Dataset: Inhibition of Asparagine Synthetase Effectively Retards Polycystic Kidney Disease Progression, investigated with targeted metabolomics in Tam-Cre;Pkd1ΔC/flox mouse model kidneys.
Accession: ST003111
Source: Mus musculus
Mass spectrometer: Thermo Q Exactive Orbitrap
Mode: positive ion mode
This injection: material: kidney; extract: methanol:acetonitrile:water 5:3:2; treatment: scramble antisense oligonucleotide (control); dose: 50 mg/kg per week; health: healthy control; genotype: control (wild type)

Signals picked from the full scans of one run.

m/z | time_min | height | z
118.528 | 0.02 | 1.2e6 | -
287.889 | 0.02 | 9.3e5 | 1
89.008 | 0.02 | 2.4e5 | -
305.899 | 0.02 | 2.3e5 | -
328.915 | 0.02 | 2.0e5 | -
90.009 | 0.03 | 1.0e6 | -
98.014 | 0.03 | 5.1e5 | -
110.519 | 0.03 | 1.3e5 | -
90.507 | 0.03 | 7.9e5 | -
182.980 | 0.04 | 9.0e4 | -
98.016 | 0.05 | 9.3e4 | -
68.993 | 0.05 | 6.1e5 | -
100.014 | 0.05 | 2.3e5 | -
119.029 | 0.05 | 1.4e5 | -
112.520 | 0.05 | 6.7e4 | -
112.018 | 0.06 | 8.7e5 | -
158.003 | 0.06 | 5.0e5 | -
118.528 | 0.06 | 1.1e6 | -
143.959 | 0.06 | 1.7e5 | -
99.014 | 0.07 | 2.0e6 | -
68.993 | 0.08 | 6.4e5 | -
161.970 | 0.08 | 1.6e5 | -
97.969 | 0.08 | 8.9e4 | -
143.959 | 0.08 | 1.6e5 | -
170.985 | 0.08 | 1.3e5 | -
119.086 | 0.08 | 5.8e5 | -
156.991 | 0.08 | 1.9e5 | -
112.520 | 0.09 | 7.8e4 | -
101.012 | 0.09 | 9.9e4 | -
118.528 | 0.10 | 9.9e5 | -
98.016 | 0.10 | 7.1e4 | -
90.507 | 0.10 | 6.4e5 | -
106.520 | 0.11 | 8.0e4 | -
88.509 | 0.12 | 7.4e5 | -
119.029 | 0.12 | 1.2e5 | -
158.961 | 0.13 | 1.2e6 | -
112.018 | 0.14 | 7.7e5 | -
98.016 | 0.14 | 7.8e4 | -
184.986 | 0.15 | 7.0e5 | -
115.964 | 0.15 | 2.8e5 | -
118.528 | 0.16 | 9.2e5 | -
97.515 | 0.16 | 1.3e6 | -
143.959 | 0.16 | 1.3e5 | -
112.520 | 0.16 | 8.3e4 | -
158.961 | 0.17 | 1.3e6 | -
119.086 | 0.17 | 5.7e5 | -
118.528 | 0.18 | 8.7e5 | -
90.526 | 0.19 | 9.5e5 | -
119.086 | 0.19 | 6.1e5 | -
118.086 | 0.19 | 3.6e5 | -
101.012 | 0.19 | 7.7e4 | -
68.993 | 0.19 | 4.6e5 | -
115.964 | 0.19 | 3.0e5 | -
112.520 | 0.20 | 7.9e4 | -
158.961 | 0.20 | 1.6e6 | -
282.910 | 0.20 | 1.8e5 | -
119.029 | 0.20 | 9.4e4 | -
112.018 | 0.21 | 8.0e5 | -
184.986 | 0.21 | 7.6e5 | -
143.959 | 0.21 | 1.3e5 | -
98.016 | 0.21 | 8.7e4 | -
68.993 | 0.21 | 3.6e5 | -
113.029 | 0.21 | 7.0e4 | -
100.014 | 0.22 | 2.5e5 | -
68.993 | 0.22 | 4.0e5 | -
87.004 | 0.23 | 1.0e6 | -
119.086 | 0.24 | 5.8e5 | -
161.970 | 0.25 | 1.3e5 | -
101.012 | 0.25 | 8.8e4 | -
118.528 | 0.26 | 7.4e5 | -
158.961 | 0.26 | 1.8e6 | -
143.959 | 0.28 | 1.3e5 | -
119.029 | 0.28 | 9.3e4 | -
87.004 | 0.29 | 1.1e6 | -
68.993 | 0.30 | 4.0e5 | -
119.029 | 0.31 | 9.3e4 | -
184.986 | 0.31 | 7.6e5 | -
115.964 | 0.31 | 2.5e5 | -
112.018 | 0.32 | 8.2e5 | -
74.096 | 0.32 | 6.7e5 | -
118.086 | 0.32 | 4.0e5 | -
143.959 | 0.32 | 1.2e5 | -
112.520 | 0.32 | 7.5e4 | -
158.961 | 0.34 | 1.9e6 | -
119.528 | 0.34 | 1.3e5 | -
101.012 | 0.35 | 7.8e4 | -
143.959 | 0.35 | 1.4e5 | -
68.993 | 0.36 | 4.8e5 | -
87.004 | 0.37 | 1.0e6 | -
115.964 | 0.37 | 2.7e5 | -
119.029 | 0.37 | 9.0e4 | -
170.985 | 0.38 | 1.2e5 | -
119.086 | 0.38 | 5.8e5 | -
149.956 | 0.38 | 1.0e5 | -
90.507 | 0.39 | 5.4e5 | -
143.959 | 0.39 | 1.2e5 | -
113.029 | 0.39 | 7.0e4 | -
100.014 | 0.39 | 2.1e5 | -
90.526 | 0.40 | 9.8e5 | -
170.985 | 0.40 | 1.2e5 | -
112.520 | 0.40 | 7.2e4 | -
68.993 | 0.41 | 4.1e5 | -
78.999 | 0.41 | 8.5e4 | -
184.986 | 0.42 | 6.9e5 | -
158.961 | 0.42 | 2.0e6 | -
101.012 | 0.42 | 7.1e4 | -
98.016 | 0.43 | 9.2e4 | -
119.029 | 0.43 | 8.6e4 | -
143.959 | 0.43 | 1.2e5 | -
176.972 | 0.44 | 3.7e5 | -
101.011 | 0.44 | 7.7e4 | -
98.016 | 0.44 | 7.4e4 | -
113.029 | 0.44 | 6.7e4 | -
184.986 | 0.44 | 7.0e5 | -
112.520 | 0.44 | 7.2e4 | -
275.889 | 0.45 | 6.6e4 | -
77.999 | 0.46 | 7.9e5 | -
161.970 | 0.46 | 1.2e5 | -
118.086 | 0.46 | 3.8e5 | -
98.016 | 0.48 | 6.8e4 | -
119.086 | 0.48 | 5.4e5 | -
90.507 | 0.48 | 5.2e5 | -
143.959 | 0.48 | 1.1e5 | -
119.029 | 0.48 | 8.6e4 | -
98.510 | 0.50 | 1.9e5 | -
158.003 | 0.50 | 4.9e5 | 1
143.959 | 0.50 | 1.3e5 | -
158.961 | 0.52 | 2.1e6 | -
101.012 | 0.53 | 8.2e4 | -
112.520 | 0.53 | 6.7e4 | -
176.972 | 0.53 | 4.4e5 | -
204.967 | 0.53 | 8.0e4 | -
90.009 | 0.54 | 6.6e5 | -
115.964 | 0.54 | 2.3e5 | -
236.939 | 0.54 | 9.6e4 | -
119.086 | 0.54 | 5.8e5 | -
97.515 | 0.55 | 1.2e6 | -
68.993 | 0.55 | 3.6e5 | -
119.029 | 0.55 | 9.7e4 | -
112.520 | 0.55 | 6.6e4 | -
143.959 | 0.55 | 1.1e5 | -
159.969 | 0.56 | 1.7e6 | -
87.004 | 0.56 | 1.1e6 | -
118.528 | 0.56 | 8.8e5 | -
180.990 | 0.56 | 2.5e5 | -
115.964 | 0.56 | 2.2e5 | -
83.037 | 0.56 | 1.3e5 | -
161.970 | 0.56 | 1.3e5 | -
107.020 | 0.56 | 1.1e5 | -
90.507 | 0.57 | 4.9e5 | -
100.014 | 0.57 | 2.0e5 | -
303.884 | 0.57 | 1.2e5 | -
94.045 | 0.57 | 2.0e6 | -
73.532 | 0.57 | 1.8e6 | -
128.019 | 0.57 | 5.5e5 | -
168.444 | 0.58 | 2.1e5 | 3
284.172 | 0.58 | 9.6e4 | -
119.086 | 0.58 | 5.7e5 | -
94.546 | 0.58 | 2.6e5 | -
408.690 | 0.58 | 1.8e5 | 2
139.098 | 0.58 | 1.1e5 | -
84.038 | 0.58 | 8.4e4 | -
215.103 | 0.59 | 9.1e5 | 2
149.597 | 0.59 | 6.1e5 | -
74.033 | 0.59 | 2.4e5 | -
126.595 | 0.59 | 1.3e5 | -
100.025 | 0.59 | 1.2e5 | -
150.099 | 0.59 | 1.0e5 | -
252.163 | 0.59 | 7.5e4 | 2
103.552 | 0.59 | 6.9e4 | -
92.040 | 0.59 | 6.6e4 | -
83.536 | 0.59 | 1.8e6 | -
83.038 | 0.59 | 1.4e6 | -
71.029 | 0.59 | 8.9e5 | -
83.039 | 0.59 | 5.1e5 | -
123.040 | 0.59 | 4.5e5 | 1
95.044 | 0.59 | 4.1e5 | -
94.546 | 0.59 | 4.1e5 | -
314.104 | 0.59 | 3.5e5 | -
96.553 | 0.59 | 3.3e5 | -
74.531 | 0.59 | 2.8e5 | -
152.036 | 0.59 | 2.2e5 | -
243.604 | 0.59 | 2.0e5 | -
91.028 | 0.59 | 1.7e5 | -
109.579 | 0.59 | 1.6e5 | -
91.543 | 0.59 | 1.5e5 | -
257.124 | 0.59 | 1.3e5 | -
89.545 | 0.59 | 1.2e5 | -
228.614 | 0.59 | 1.0e5 | -
218.150 | 0.59 | 9.7e4 | -
273.949 | 0.59 | 9.1e4 | -
141.051 | 0.59 | 9.0e4 | -
72.028 | 0.59 | 7.7e4 | -
91.045 | 0.59 | 7.5e4 | -
146.030 | 0.59 | 7.2e4 | -
244.947 | 0.59 | 7.0e4 | -
121.069 | 0.60 | 2.1e6 | -
151.035 | 0.60 | 2.0e6 | 1
81.521 | 0.60 | 1.6e6 | -
212.103 | 0.60 | 1.1e6 | 1
102.034 | 0.60 | 8.9e5 | -
114.061 | 0.60 | 8.8e5 | -
79.018 | 0.60 | 8.5e5 | -
128.019 | 0.60 | 7.3e5 | 1
298.097 | 0.60 | 7.3e5 | 1
125.986 | 0.60 | 7.0e5 | -
70.013 | 0.60 | 6.2e5 | -
102.553 | 0.60 | 4.9e5 | -
110.009 | 0.60 | 4.4e5 | 1
130.086 | 0.60 | 4.1e5 | -
99.531 | 0.60 | 3.8e5 | -
167.013 | 0.60 | 3.5e5 | -
133.097 | 0.60 | 3.2e5 | -
112.087 | 0.60 | 3.1e5 | -
163.084 | 0.60 | 2.8e5 | -
227.114 | 0.60 | 2.7e5 | -
198.087 | 0.60 | 2.6e5 | -
143.997 | 0.60 | 2.3e5 | -
204.585 | 0.60 | 2.1e5 | -
74.032 | 0.60 | 2.1e5 | -
121.570 | 0.60 | 2.0e5 | -
309.166 | 0.60 | 2.0e5 | -
84.081 | 0.60 | 1.9e5 | -
158.003 | 0.60 | 1.8e5 | -
163.108 | 0.60 | 1.8e5 | -
229.155 | 0.60 | 1.7e5 | -
255.939 | 0.60 | 1.7e5 | -
200.076 | 0.60 | 1.6e5 | -
104.542 | 0.60 | 1.6e5 | -
325.161 | 0.60 | 1.5e5 | -
399.144 | 0.60 | 1.4e5 | -
110.542 | 0.60 | 1.2e5 | -
206.097 | 0.60 | 1.1e5 | -
169.046 | 0.60 | 1.0e5 | -
285.156 | 0.60 | 9.1e4 | -
82.014 | 0.60 | 9.0e4 | -
114.562 | 0.60 | 8.7e4 | -
122.587 | 0.60 | 8.7e4 | -
88.023 | 0.60 | 8.6e4 | -
71.529 | 0.60 | 8.3e4 | -
102.536 | 0.60 | 8.1e4 | -
168.113 | 0.60 | 8.0e4 | -
271.917 | 0.60 | 7.8e4 | -
111.039 | 0.60 | 7.8e4 | -
92.522 | 0.60 | 7.2e4 | -
168.051 | 0.60 | 7.1e4 | -
202.629 | 0.60 | 6.9e4 | -
156.077 | 0.60 | 2.2e6 | 1
123.594 | 0.60 | 9.1e5 | -
241.130 | 0.60 | 5.3e5 | 1
146.165 | 0.60 | 3.4e5 | -
126.103 | 0.60 | 2.2e5 | -
174.118 | 0.60 | 2.2e5 | -
110.071 | 0.60 | 1.5e5 | -
203.223 | 0.60 | 1.3e5 | -
72.081 | 0.60 | 1.1e5 | -
161.128 | 0.60 | 1.1e5 | -
89.107 | 0.60 | 1.0e5 | -
140.068 | 0.60 | 8.9e4 | -
190.979 | 0.60 | 6.7e4 | -
149.953 | 0.60 | 6.6e4 | -
236.907 | 0.61 | 3.2e5 | -
169.095 | 0.61 | 1.9e5 | -
176.122 | 0.61 | 1.3e5 | -
168.919 | 0.61 | 9.5e4 | -
304.895 | 0.61 | 7.0e5 | -
272.944 | 0.61 | 4.9e5 | -
178.059 | 0.61 | 3.8e5 | -
204.957 | 0.61 | 3.3e5 | -
372.882 | 0.61 | 3.2e5 | -
320.868 | 0.61 | 3.2e5 | -
220.934 | 0.61 | 3.1e5 | -
440.869 | 0.61 | 3.1e5 | -
298.187 | 0.61 | 2.7e5 | -
508.857 | 0.61 | 2.4e5 | -
288.922 | 0.61 | 2.4e5 | -
340.932 | 0.61 | 2.2e5 | -
408.919 | 0.61 | 2.2e5 | -
388.856 | 0.61 | 2.0e5 | -
288.918 | 0.61 | 1.9e5 | -
644.832 | 0.61 | 1.7e5 | -
476.907 | 0.61 | 1.7e5 | -
424.894 | 0.61 | 1.5e5 | -
492.881 | 0.61 | 1.4e5 | -
263.111 | 0.61 | 1.4e5 | -
152.947 | 0.61 | 1.3e5 | -
628.856 | 0.61 | 1.2e5 | -
560.869 | 0.61 | 1.1e5 | -
356.906 | 0.61 | 1.1e5 | -
268.028 | 0.61 | 1.0e5 | -
544.895 | 0.61 | 1.0e5 | -
696.844 | 0.61 | 8.7e4 | -
106.951 | 0.62 | 2.1e6 | -
174.938 | 0.62 | 1.9e6 | -
200.041 | 0.62 | 2.6e5 | -
456.843 | 0.62 | 2.5e5 | -
752.831 | 0.62 | 2.2e5 | -
576.844 | 0.62 | 2.1e5 | -
712.819 | 0.62 | 1.6e5 | -
592.818 | 0.62 | 1.5e5 | -
728.793 | 0.62 | 1.3e5 | -
660.806 | 0.62 | 1.2e5 | -
796.781 | 0.62 | 9.0e4 | -
780.806 | 0.62 | 8.9e4 | -
676.780 | 0.62 | 7.5e4 | -
245.186 | 0.62 | 7.3e4 | -
188.176 | 0.62 | 8.5e5 | 1
170.092 | 0.62 | 8.2e5 | -
355.155 | 0.62 | 7.7e5 | 1
770.851 | 0.62 | 5.5e5 | -
922.800 | 0.62 | 4.7e5 | -
246.181 | 0.62 | 4.2e5 | -
836.792 | 0.62 | 3.7e5 | -
838.838 | 0.62 | 3.7e5 | -
904.780 | 0.62 | 2.8e5 | -
828.805 | 0.62 | 2.6e5 | -
197.101 | 0.62 | 2.2e5 | -
219.083 | 0.62 | 1.9e5 | -
642.863 | 0.62 | 1.7e5 | -
365.193 | 0.62 | 1.6e5 | -
135.003 | 0.62 | 1.5e5 | -
710.850 | 0.62 | 1.5e5 | -
676.856 | 0.62 | 1.5e5 | -
207.051 | 0.62 | 1.5e5 | -
284.137 | 0.62 | 1.2e5 | -
268.163 | 0.62 | 1.2e5 | -
351.989 | 0.62 | 1.1e5 | -
685.345 | 0.62 | 9.3e4 | -
336.150 | 0.62 | 7.9e4 | -
189.160 | 0.62 | 2.1e6 | 1
175.119 | 0.62 | 2.1e6 | -
718.838 | 0.62 | 2.0e6 | 1
294.939 | 0.62 | 2.0e6 | 1
802.799 | 0.62 | 1.9e6 | 1
566.889 | 0.62 | 1.8e6 | 1
634.876 | 0.62 | 1.2e6 | 1
786.825 | 0.62 | 1.2e6 | 1
870.786 | 0.62 | 1.1e6 | 1
702.864 | 0.62 | 9.1e5 | 1
742.798 | 0.62 | 7.4e5 | 1
854.812 | 0.62 | 7.4e5 | 1
708.805 | 0.62 | 7.2e5 | 1
700.818 | 0.62 | 7.1e5 | 1
938.774 | 0.62 | 6.5e5 | 1
768.805 | 0.62 | 6.3e5 | 1
692.831 | 0.62 | 6.0e5 | 1
776.792 | 0.62 | 5.6e5 | -
852.766 | 0.62 | 4.9e5 | 1
658.837 | 0.62 | 4.8e5 | -
760.818 | 0.62 | 4.4e5 | 1
726.825 | 0.62 | 4.4e5 | 1
632.830 | 0.62 | 4.2e5 | 1
205.155 | 0.62 | 4.2e5 | -
640.817 | 0.62 | 3.7e5 | -
794.812 | 0.62 | 3.7e5 | 1
684.844 | 0.62 | 3.6e5 | -
156.042 | 0.62 | 2.9e5 | -
912.767 | 0.62 | 2.8e5 | -
928.741 | 0.62 | 2.8e5 | -
624.843 | 0.62 | 2.5e5 | -
862.799 | 0.62 | 2.3e5 | -
743.301 | 0.62 | 2.2e5 | -
906.826 | 0.62 | 2.1e5 | -
108.949 | 0.62 | 2.1e5 | -
701.319 | 0.62 | 2.1e5 | -
896.793 | 0.62 | 2.0e5 | -
216.015 | 0.62 | 2.0e5 | -
777.294 | 0.62 | 2.0e5 | -
524.831 | 0.62 | 1.9e5 | -
659.339 | 0.62 | 1.7e5 | -
811.288 | 0.62 | 1.7e5 | -
735.313 | 0.62 | 1.6e5 | -
616.856 | 0.62 | 1.5e5 | -
606.823 | 0.62 | 1.5e5 | -
675.312 | 0.62 | 1.4e5 | -
693.332 | 0.62 | 1.3e5 | -
727.326 | 0.62 | 1.3e5 | 2
590.849 | 0.62 | 1.3e5 | -
319.161 | 0.62 | 1.3e5 | -
381.167 | 0.62 | 1.3e5 | -
81.646 | 0.62 | 1.2e5 | -
72.317 | 0.62 | 1.2e5 | -
667.326 | 0.62 | 1.2e5 | -
930.786 | 0.62 | 1.1e5 | -
192.074 | 0.62 | 1.1e5 | -
472.817 | 0.62 | 1.1e5 | -
404.830 | 0.62 | 9.8e4 | -
193.131 | 0.62 | 9.8e4 | -
214.056 | 0.62 | 9.7e4 | -
213.075 | 0.62 | 9.3e4 | -
845.281 | 0.62 | 9.3e4 | -
879.275 | 0.62 | 9.1e4 | -
209.078 | 0.62 | 8.4e4 | -
79.871 | 0.62 | 8.3e4 | -
546.823 | 0.63 | 2.3e6 | 1
682.798 | 0.63 | 2.1e6 | 1
750.785 | 0.63 | 2.1e6 | 1
614.810 | 0.63 | 2.1e6 | 1
425.215 | 0.63 | 1.6e6 | 1
818.773 | 0.63 | 1.5e6 | 1
